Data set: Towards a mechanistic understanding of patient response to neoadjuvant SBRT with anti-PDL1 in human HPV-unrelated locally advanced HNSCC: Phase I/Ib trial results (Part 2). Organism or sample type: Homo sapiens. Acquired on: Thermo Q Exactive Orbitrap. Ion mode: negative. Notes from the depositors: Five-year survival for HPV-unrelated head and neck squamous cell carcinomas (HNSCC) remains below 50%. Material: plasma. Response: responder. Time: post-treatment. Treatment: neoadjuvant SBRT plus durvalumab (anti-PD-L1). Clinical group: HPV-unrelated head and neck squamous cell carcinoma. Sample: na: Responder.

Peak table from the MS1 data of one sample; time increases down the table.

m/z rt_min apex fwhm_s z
200.129 1.75 1.3e5 2 -
199.096 1.75 1.3e5 3 -
155.070 1.75 1.2e5 2 -
230.833 1.75 1.2e5 2 -
287.150 1.75 1.1e5 3 -
528.263 1.75 1.1e5 1 -
539.249 1.75 1.1e5 1 -
128.034 1.75 1.1e5 12 -
271.155 1.75 1.1e5 2 -
477.260 1.75 1.0e5 1 -
258.171 1.75 9.3e4 2 -
227.092 1.75 9.0e4 2 -
130.065 1.75 8.6e4 1 -
299.149 1.75 7.3e4 2 -
71.047 1.75 7.0e4 3 -
85.028 1.75 7.0e4 5 -
269.139 1.75 6.2e4 5 -
277.129 1.75 6.0e4 3 -
151.039 1.75 5.8e4 2 -
133.065 1.75 5.5e4 2 -
79.955 1.75 4.6e4 3 -
189.077 1.75 4.4e4 4 -
152.045 1.75 3.6e4 54 -
158.117 1.75 2.0e5 1 -
185.081 1.75 1.9e5 3 -
117.927 1.75 1.6e5 13 -
143.107 1.75 1.4e5 14 -
143.070 1.75 1.1e5 5 -
231.417 1.75 1.0e5 3 -
73.028 1.75 9.6e4 8 -
168.102 1.75 7.2e4 1 -
151.050 1.75 6.3e4 3 -
481.244 1.75 5.7e4 2 -
501.211 1.75 5.0e4 2 -
141.054 1.75 3.4e4 4 -
192.082 1.76 2.0e5 2 -
239.092 1.76 8.4e4 2 -
139.075 1.76 2.9e4 5 -
331.176 1.76 1.7e5 2 -
188.071 1.76 1.7e5 1 -
